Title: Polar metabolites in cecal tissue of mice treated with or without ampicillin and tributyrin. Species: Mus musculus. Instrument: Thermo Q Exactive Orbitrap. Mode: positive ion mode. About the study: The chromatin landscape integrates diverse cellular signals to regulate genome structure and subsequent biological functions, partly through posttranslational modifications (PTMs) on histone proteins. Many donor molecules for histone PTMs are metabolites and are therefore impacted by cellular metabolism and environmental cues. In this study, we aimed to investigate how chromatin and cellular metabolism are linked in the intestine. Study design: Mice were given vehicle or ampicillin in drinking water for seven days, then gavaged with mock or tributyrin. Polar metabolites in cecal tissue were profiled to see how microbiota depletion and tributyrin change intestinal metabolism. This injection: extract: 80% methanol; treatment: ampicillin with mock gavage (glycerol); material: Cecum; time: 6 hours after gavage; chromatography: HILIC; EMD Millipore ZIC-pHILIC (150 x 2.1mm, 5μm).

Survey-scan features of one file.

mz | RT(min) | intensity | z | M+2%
299.162 | 2.37 | 1.8e5 | - | -
158.154 | 2.37 | 1.8e5 | - | -
274.084 | 2.37 | 1.6e5 | - | -
198.160 | 2.37 | 1.4e5 | - | -
271.227 | 2.37 | 1.1e5 | 1 | -
207.159 | 2.37 | 9.4e4 | - | -
234.185 | 2.37 | 7.8e4 | - | -
257.057 | 2.37 | 7.1e4 | - | -
243.183 | 2.37 | 6.4e4 | - | -
274.165 | 2.37 | 5.7e4 | - | -
288.253 | 2.37 | 5.3e4 | - | -
320.207 | 2.37 | 4.2e4 | - | -
149.060 | 2.40 | 3.5e5 | 1 | -
251.185 | 2.40 | 2.5e5 | 1 | -
279.232 | 2.40 | 2.2e5 | 1 | -
214.155 | 2.40 | 1.1e5 | - | -
215.175 | 2.40 | 1.1e5 | - | -
144.102 | 2.40 | 9.8e4 | - | -
111.080 | 2.40 | 9.2e4 | - | -
105.033 | 2.40 | 8.9e4 | - | -
151.112 | 2.40 | 8.5e4 | - | -
180.159 | 2.40 | 8.5e4 | - | -
242.211 | 2.40 | 8.0e4 | - | -
211.133 | 2.40 | 7.8e4 | - | -
324.165 | 2.40 | 7.0e4 | - | -
217.107 | 2.40 | 6.6e4 | - | -
125.096 | 2.40 | 6.2e4 | - | -
284.207 | 2.40 | 5.9e4 | - | -
208.154 | 2.40 | 5.5e4 | - | -
325.200 | 2.40 | 5.5e4 | - | -
199.133 | 2.40 | 5.4e4 | - | -
251.164 | 2.40 | 5.1e4 | - | -
295.190 | 2.40 | 4.7e4 | - | -
260.149 | 2.40 | 4.4e4 | - | -
318.191 | 2.40 | 4.4e4 | - | -
379.248 | 2.40 | 4.4e4 | - | -
133.101 | 2.40 | 4.3e4 | - | -
741.560 | 2.41 | 4.5e5 | - | -
798.563 | 2.41 | 4.3e5 | - | -
211.096 | 2.43 | 4.1e5 | 1 | -
184.144 | 2.43 | 2.1e5 | - | -
191.128 | 2.43 | 1.1e5 | - | -
121.101 | 2.43 | 1.1e5 | - | -
211.169 | 2.43 | 1.0e5 | - | -
197.117 | 2.43 | 7.2e4 | - | -
209.117 | 2.43 | 6.3e4 | - | -
169.122 | 2.43 | 6.2e4 | - | -
260.168 | 2.43 | 5.7e4 | - | -
273.170 | 2.43 | 4.9e4 | - | -
242.175 | 2.43 | 4.7e4 | - | -
179.107 | 2.43 | 4.5e4 | - | -
285.205 | 2.43 | 4.1e4 | - | -
608.385 | 2.44 | 5.8e5 | - | -
714.541 | 2.44 | 3.4e5 | - | -
214.180 | 2.46 | 5.4e5 | 1 | -
295.227 | 2.46 | 5.2e5 | 1 | -
123.080 | 2.46 | 4.3e5 | 1 | -
220.133 | 2.46 | 4.0e5 | 1 | -
97.065 | 2.46 | 3.1e5 | - | -
232.191 | 2.46 | 2.3e5 | - | -
101.060 | 2.46 | 1.9e5 | - | -
201.160 | 2.46 | 1.8e5 | - | -
280.139 | 2.46 | 1.7e5 | - | -
181.122 | 2.46 | 1.4e5 | - | -
263.112 | 2.46 | 1.3e5 | - | -
99.044 | 2.46 | 1.3e5 | - | -
137.096 | 2.46 | 1.0e5 | - | -
179.128 | 2.46 | 1.0e5 | - | -
215.128 | 2.46 | 9.8e4 | - | -
213.148 | 2.46 | 9.4e4 | - | -
239.164 | 2.46 | 8.8e4 | - | -
87.044 | 2.46 | 8.8e4 | - | -
262.165 | 2.46 | 8.5e4 | - | -
157.086 | 2.46 | 7.5e4 | - | -
328.233 | 2.46 | 6.7e4 | - | -
179.143 | 2.46 | 6.7e4 | - | -
311.185 | 2.46 | 6.4e4 | - | -
390.071 | 2.46 | 6.3e4 | - | -
283.154 | 2.46 | 6.2e4 | - | -
197.153 | 2.46 | 6.1e4 | - | -
149.117 | 2.46 | 4.9e4 | - | -
226.165 | 2.46 | 4.9e4 | - | -
168.149 | 2.46 | 4.9e4 | - | -
109.065 | 2.46 | 4.8e4 | - | -
231.123 | 2.46 | 4.7e4 | - | -
225.148 | 2.46 | 4.4e4 | - | -
652.411 | 2.47 | 5.4e5 | - | -
708.543 | 2.47 | 3.9e5 | - | -
731.575 | 2.47 | 3.6e5 | - | -
655.334 | 2.47 | 3.4e5 | - | -
578.867 | 2.47 | 3.2e5 | - | -
678.505 | 2.47 | 3.1e5 | - | -
330.264 | 2.49 | 5.8e5 | 1 | -
200.164 | 2.49 | 3.4e5 | 1 | -
115.075 | 2.49 | 3.1e5 | - | -
183.101 | 2.49 | 2.4e5 | - | -
246.152 | 2.49 | 2.3e5 | 1 | 11
278.160 | 2.49 | 2.2e5 | - | -
155.107 | 2.49 | 1.9e5 | - | -
290.160 | 2.49 | 1.7e5 | - | -
141.091 | 2.49 | 1.6e5 | - | -
169.086 | 2.49 | 1.6e5 | - | -
109.101 | 2.49 | 1.6e5 | - | -
180.102 | 2.49 | 1.5e5 | - | -
277.216 | 2.49 | 1.5e5 | - | -
171.149 | 2.49 | 1.3e5 | - | -
229.143 | 2.49 | 1.2e5 | - | -
195.138 | 2.49 | 1.2e5 | - | -
336.201 | 2.49 | 1.1e5 | - | -
218.139 | 2.49 | 1.1e5 | - | -
187.144 | 2.49 | 1.0e5 | - | -
227.128 | 2.49 | 1.0e5 | - | -
267.159 | 2.49 | 9.5e4 | - | -
171.101 | 2.49 | 9.4e4 | - | -
201.112 | 2.49 | 9.4e4 | - | -
173.117 | 2.49 | 9.1e4 | - | -
194.117 | 2.49 | 8.8e4 | - | -
285.169 | 2.49 | 8.7e4 | - | -
292.175 | 2.49 | 8.1e4 | - | -
165.091 | 2.49 | 8.1e4 | - | -
237.133 | 2.49 | 8.0e4 | - | -
324.201 | 2.49 | 7.7e4 | - | -
193.107 | 2.49 | 7.5e4 | - | -
139.075 | 2.49 | 7.2e4 | - | -
153.091 | 2.49 | 6.8e4 | - | -
146.117 | 2.49 | 6.2e4 | - | -
298.186 | 2.49 | 6.1e4 | - | -
245.138 | 2.49 | 6.1e4 | - | -
268.175 | 2.49 | 5.8e4 | - | -
113.096 | 2.49 | 5.6e4 | - | -
293.211 | 2.49 | 5.6e4 | - | -
125.060 | 2.49 | 5.6e4 | - | -
183.138 | 2.49 | 5.2e4 | - | -
372.259 | 2.49 | 4.6e4 | - | -
235.169 | 2.49 | 4.6e4 | - | -
402.270 | 2.49 | 4.5e4 | - | -
217.154 | 2.49 | 4.5e4 | - | -
253.180 | 2.49 | 4.4e4 | - | -
300.217 | 2.49 | 4.3e4 | - | -
240.180 | 2.49 | 4.3e4 | - | -
127.112 | 2.49 | 4.2e4 | - | -
346.258 | 2.49 | 4.2e4 | - | -
714.506 | 2.50 | 4.5e5 | - | -
674.510 | 2.50 | 2.4e5 | - | -
799.566 | 2.50 | 2.3e5 | - | -
258.116 | 2.52 | 2.8e5 | 1 | -
253.143 | 2.52 | 2.1e5 | - | -
117.091 | 2.52 | 1.9e5 | - | -
210.170 | 2.52 | 1.8e5 | - | -
254.159 | 2.52 | 1.7e5 | - | -
154.134 | 2.52 | 1.4e5 | - | -
122.096 | 2.52 | 1.3e5 | - | -
59.049 | 2.52 | 1.1e5 | - | -
206.081 | 2.52 | 9.8e4 | - | -
186.149 | 2.52 | 9.7e4 | - | -
297.242 | 2.52 | 9.7e4 | - | -
99.080 | 2.52 | 8.5e4 | - | -
314.217 | 2.52 | 6.7e4 | - | -
358.243 | 2.52 | 6.5e4 | - | -
267.180 | 2.52 | 5.9e4 | - | -
187.096 | 2.52 | 5.8e4 | - | -
241.143 | 2.52 | 5.1e4 | - | -
243.123 | 2.52 | 5.0e4 | - | -
240.142 | 2.52 | 4.9e4 | - | -
264.180 | 2.52 | 4.8e4 | - | -
229.191 | 2.52 | 4.8e4 | - | -
73.065 | 2.52 | 4.4e4 | - | -
199.169 | 2.52 | 4.4e4 | - | -
214.144 | 2.52 | 4.3e4 | - | -
367.284 | 2.52 | 4.2e4 | - | -
679.473 | 2.53 | 4.7e5 | - | -
680.448 | 2.53 | 4.0e5 | - | -
690.470 | 2.53 | 2.4e5 | - | -
216.196 | 2.55 | 4.3e5 | 1 | -
432.280 | 2.55 | 4.3e5 | 1 | -
165.112 | 2.55 | 3.8e5 | - | -
135.101 | 2.55 | 3.6e5 | - | -
255.159 | 2.55 | 2.1e5 | - | -
290.142 | 2.55 | 1.3e5 | - | -
131.070 | 2.55 | 1.1e5 | - | -
224.164 | 2.55 | 9.6e4 | - | -
182.139 | 2.55 | 8.6e4 | - | -
164.074 | 2.55 | 8.5e4 | - | -
223.154 | 2.55 | 7.7e4 | - | -
142.123 | 2.55 | 6.8e4 | - | -
335.221 | 2.55 | 6.3e4 | - | -
315.253 | 2.55 | 5.9e4 | - | -
103.075 | 2.55 | 5.4e4 | - | -
521.336 | 2.56 | 4.5e5 | - | -
623.503 | 2.56 | 3.9e5 | - | -
597.487 | 2.56 | 3.0e5 | - | -
624.506 | 2.56 | 2.8e5 | - | -
573.487 | 2.56 | 2.2e5 | - | -
800.649 | 2.56 | 1.9e5 | - | -
460.269 | 2.56 | 1.7e5 | - | -
272.186 | 2.58 | 2.0e5 | - | -
210.134 | 2.58 | 2.0e5 | - | -
360.060 | 2.58 | 1.1e5 | - | -
140.118 | 2.58 | 1.1e5 | - | -
182.058 | 2.58 | 6.6e4 | - | -
